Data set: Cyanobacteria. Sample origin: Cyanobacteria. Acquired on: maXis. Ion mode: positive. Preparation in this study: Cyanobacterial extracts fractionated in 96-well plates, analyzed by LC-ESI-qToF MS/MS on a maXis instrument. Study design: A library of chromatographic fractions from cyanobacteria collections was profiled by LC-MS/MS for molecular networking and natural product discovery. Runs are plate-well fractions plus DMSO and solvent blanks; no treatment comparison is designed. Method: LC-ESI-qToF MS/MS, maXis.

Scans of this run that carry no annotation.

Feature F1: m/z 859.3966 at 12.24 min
abundant: 226.9528 362.9231
less abundant: 129.9894 243.9459 430.9128 441.2953 447.9030 583.8762 856.0534 857.5377

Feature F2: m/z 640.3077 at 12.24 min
abundant: 108.0805 226.9506 362.9299 569.3164 570.3085 637.4100 638.4160
less abundant: 123.9378 376.2034 638.3724

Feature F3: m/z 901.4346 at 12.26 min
abundant: 623.2841
less abundant: 226.9526 362.9264 561.2492 562.2534 563.2627 573.2540 575.2711 622.2812 624.2888

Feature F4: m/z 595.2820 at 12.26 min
abundant: 525.2893
less abundant: 44.9361 158.0179 184.8876 226.9553 362.9270 526.2940 538.6069 588.4120 593.5219

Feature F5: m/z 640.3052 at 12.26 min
abundant: 108.0875 124.0884 164.0230 226.9523 362.9254 375.2231 401.9433 567.8840 569.3173 582.6188

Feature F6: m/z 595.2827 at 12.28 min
abundant: 226.9529 525.2899
less abundant: 158.9647 256.2655 282.3113 526.2955 538.6010 547.2663 593.3488 593.5277

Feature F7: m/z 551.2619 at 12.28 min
abundant: 199.0918 254.2846 256.2624 283.3236 481.2556
less abundant: 200.9494 214.1276 473.5340 486.3124 508.5488

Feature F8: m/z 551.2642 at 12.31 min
abundant: 254.2827 465.5233 481.2627
less abundant: 108.1011 171.0706 226.9550 257.2704 474.9344 482.2714 548.3290

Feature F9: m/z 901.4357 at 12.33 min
abundant: 623.2870
less abundant: 560.2418 561.2502 562.2549 563.2646 622.2798 624.2896
low abundance: 226.9533 573.2486 625.2919

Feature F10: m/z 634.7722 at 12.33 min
abundant: 226.9522 430.9141
less abundant: 158.9646 227.9588 265.9612 294.9428 362.9267 566.8950 569.3073 632.5515

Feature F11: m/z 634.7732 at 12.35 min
abundant: 158.9633 226.9528 362.9259
less abundant: 227.9488 363.9266 430.9107 431.9241 498.8971 566.8885 569.3128

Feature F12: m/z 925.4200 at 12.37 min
abundant: 539.2401
less abundant: 226.9507 430.9073 494.5678 540.2441 645.2677 646.2665 923.5651
low abundance: 541.2500 615.2489

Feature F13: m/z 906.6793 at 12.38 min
abundant: 623.2808 624.2867 902.5829 903.5811
less abundant: 226.9504 561.2502 562.2512 622.2740 625.2865 904.5784

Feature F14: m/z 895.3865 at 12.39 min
abundant: 541.2194 623.2864
less abundant: 226.9493 430.9037 466.5367 542.2220 561.2503 563.2720 605.2753 622.2751

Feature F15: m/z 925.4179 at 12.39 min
abundant: 539.2407
less abundant: 226.9518 494.5608 540.2421 645.2714 646.2742 923.5605
low abundance: 294.9398 541.2477 615.2511

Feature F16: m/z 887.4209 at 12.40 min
abundant: 885.5520
less abundant: 226.9522 466.5326
low abundance: 467.5388 549.2498 592.2674 593.2799 609.2690 825.5375 826.5289

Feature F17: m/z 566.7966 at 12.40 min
abundant: 226.9510 362.9272 430.9133
less abundant: 90.9736 158.9646 282.3128 294.9394 498.9073 522.5648 564.6340

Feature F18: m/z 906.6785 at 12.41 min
abundant: 623.2800 624.2902 902.5867 903.5868
less abundant: 226.9524 561.2487 562.2487 563.2607 622.2756 904.5837

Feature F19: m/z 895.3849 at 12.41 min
abundant: 541.2203 623.2867
less abundant: 226.9507 265.9592 542.2227 560.2371 561.2495 563.2595 573.2454 622.2780

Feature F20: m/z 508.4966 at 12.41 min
abundant: 129.9848 255.2819 358.9719 382.2168 441.2919 444.2950 468.9973 480.1306 506.5325 506.5641

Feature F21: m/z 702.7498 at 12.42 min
abundant: 226.9516 430.9137
less abundant: 158.9635 227.9547 229.0203 265.9640 362.9268 498.9002 566.8932 639.4161

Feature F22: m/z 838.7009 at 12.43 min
abundant: 226.9521
less abundant: 200.9492 294.9390 362.9292 430.9153 498.8956 566.8871 634.8787 702.8593 771.4934

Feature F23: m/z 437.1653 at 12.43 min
abundant: 205.1890 226.9571 304.9768 323.0811 358.8849 434.2020 435.1803 435.2275 435.2749 435.3339

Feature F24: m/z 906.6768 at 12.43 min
abundant: 226.9510 562.2499 623.2860 624.2879 902.5867 903.5830 904.5700
less abundant: 561.2482 625.2838 770.8529

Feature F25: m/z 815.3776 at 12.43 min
abundant: 226.9505 227.9674 583.2640 811.4578 812.4570 813.4648
less abundant: 150.1280 270.9757 556.2212 813.5949

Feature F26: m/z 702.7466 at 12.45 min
abundant: 226.9512 430.9141
less abundant: 158.9628 362.9237 498.8986 566.8877
low abundance: 431.9101 499.9052 634.8647 699.3953

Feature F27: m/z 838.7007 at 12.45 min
abundant: 226.9503
less abundant: 158.9641 362.9260 430.9146 498.9114 566.8939 634.8806 702.8650 770.8521 771.4833

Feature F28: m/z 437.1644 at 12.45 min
abundant: 282.2758 298.9870 307.1216 320.8600 329.0864 367.0634 371.1393 374.2667 375.2740 435.2894

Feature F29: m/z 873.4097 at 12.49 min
abundant: 535.2340 595.2538
less abundant: 226.9514 362.9297 466.5315 536.2395 594.2449 596.2602
low abundance: 430.9121 634.8788

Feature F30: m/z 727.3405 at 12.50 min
abundant: 686.4383 725.5124
less abundant: 226.9537 265.9587 362.9360 419.2414 498.9026 657.3925 685.4276 698.9198

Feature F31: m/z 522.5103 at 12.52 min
abundant: 522.5109
less abundant: 520.4943
low abundance: 158.9434 182.9353 240.2384 320.8125 455.2107 455.2398 494.1228 520.3029
